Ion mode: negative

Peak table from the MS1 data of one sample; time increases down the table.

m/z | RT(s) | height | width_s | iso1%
136.870 | 701 | 2.4e1 | 4 | -
140.865 | 701 | 7.1e0 | 5 | -
485.283 | 701 | 2.3e1 | 8 | -
176.833 | 701 | 1.3e1 | 4 | -
141.868 | 702 | 1.9e1 | 6 | -
125.871 | 702 | 3.2e1 | 6 | -
118.992 | 702 | 6.1e0 | 6 | -
127.869 | 703 | 2.5e1 | 5 | -
162.977 | 703 | 7.1e0 | 4 | -
173.875 | 703 | 6.1e0 | 5 | -
125.875 | 704 | 3.6e1 | 2 | -
138.872 | 704 | 1.9e1 | 12 | -
312.742 | 704 | 8.1e0 | 4 | -
486.283 | 704 | 6.1e0 | 5 | -
144.910 | 704 | 5.1e0 | 3 | -
485.273 | 705 | 2.7e1 | 5 | -
265.148 | 705 | 5.3e1 | 8 | -
100.929 | 705 | 2.1e1 | 3 | -
179.839 | 706 | 1.0e1 | 4 | -
159.870 | 706 | 9.8e0 | 5 | -
279.166 | 706 | 8.1e0 | 5 | -
151.874 | 706 | 7.1e0 | 3 | -
314.730 | 707 | 1.0e1 | 8 | -
134.988 | 707 | 9.1e0 | 3 | -
173.829 | 707 | 9.0e0 | 7 | -
140.862 | 707 | 5.1e0 | 4 | -
174.829 | 708 | 3.9e1 | 13 | -
199.802 | 708 | 3.8e1 | 6 | -
158.843 | 708 | 8.1e0 | 6 | -
126.878 | 708 | 8.1e0 | 5 | -
134.889 | 709 | 4.3e1 | 5 | -
141.866 | 709 | 1.6e1 | 5 | -
164.834 | 709 | 2.2e1 | 8 | -
138.868 | 709 | 1.8e1 | 3 | -
151.874 | 709 | 4.1e0 | 4 | -
183.012 | 710 | 1.4e1 | 3 | -
162.839 | 710 | 5.6e1 | 58 | -
160.844 | 710 | 5.5e1 | 4 | -
178.977 | 710 | 8.1e0 | 8 | -
128.882 | 711 | 6.1e0 | 5 | -
266.146 | 711 | 8.1e0 | 5 | -
126.878 | 711 | 8.1e0 | 5 | -
206.829 | 712 | 7.1e0 | 5 | -
137.007 | 712 | 2.8e1 | 3 | -
171.832 | 713 | 7.1e0 | 4 | -
127.871 | 713 | 2.9e1 | 16 | -
177.847 | 713 | 9.1e0 | 5 | -
125.869 | 714 | 1.9e1 | 5 | -
162.975 | 714 | 7.1e0 | 3 | -
316.723 | 716 | 1.4e1 | 8 | -
297.152 | 716 | 5.1e0 | 5 | -
140.866 | 717 | 1.0e1 | 5 | -
173.830 | 717 | 9.1e0 | 4 | -
179.847 | 717 | 6.1e0 | 4 | -
134.895 | 718 | 3.1e1 | 11 | -
164.837 | 718 | 2.1e1 | 16 | -
129.872 | 718 | 7.1e0 | 7 | -
103.921 | 718 | 6.3e0 | 5 | -
188.895 | 718 | 4.1e0 | 3 | -
206.978 | 718 | 7.9e0 | 5 | -
177.831 | 719 | 4.1e0 | 5 | -
138.869 | 720 | 2.4e1 | 7 | -
143.867 | 720 | 1.1e1 | 4 | -
100.930 | 720 | 2.8e1 | 18 | -
127.874 | 720 | 2.0e1 | 3 | -
102.913 | 720 | 5.6e0 | 4 | -
115.920 | 721 | 5.5e1 | 68 | -
145.930 | 721 | 1.1e1 | 6 | -
178.861 | 721 | 8.7e0 | 4 | -
118.929 | 721 | 7.1e0 | 4 | -
206.834 | 722 | 8.1e0 | 5 | -
207.838 | 723 | 6.9e0 | 8 | -
405.269 | 723 | 2.6e1 | 8 | -
141.869 | 724 | 1.3e1 | 5 | -
101.934 | 724 | 1.0e1 | 4 | -
153.870 | 724 | 1.0e1 | 4 | -
103.918 | 725 | 7.1e0 | 4 | -
117.928 | 725 | 2.0e1 | 6 | -
182.858 | 725 | 1.1e1 | 7 | -
161.867 | 725 | 1.0e1 | 9 | -
112.988 | 725 | 9.1e0 | 6 | -
135.899 | 726 | 1.0e1 | 8 | -
142.945 | 726 | 4.2e0 | 6 | -
134.890 | 726 | 3.8e1 | 7 | -
312.726 | 727 | 7.7e0 | 4 | -
114.944 | 727 | 1.1e1 | 5 | -
141.865 | 728 | 1.3e1 | 8 | -
143.867 | 728 | 8.1e0 | 3 | -
151.872 | 728 | 6.1e0 | 6 | -
174.829 | 728 | 5.3e1 | 7 | -
136.886 | 728 | 2.8e1 | 3 | -
180.861 | 728 | 1.6e1 | 6 | -
162.978 | 729 | 8.1e0 | 14 | -
137.006 | 729 | 3.0e1 | 9 | -
279.165 | 729 | 1.0e1 | 3 | -
103.921 | 729 | 8.1e0 | 7 | -
637.151 | 729 | 6.1e0 | 2 | -
115.917 | 730 | 4.1e1 | 6 | -
100.929 | 730 | 2.8e1 | 16 | -
164.837 | 730 | 2.1e1 | 5 | -
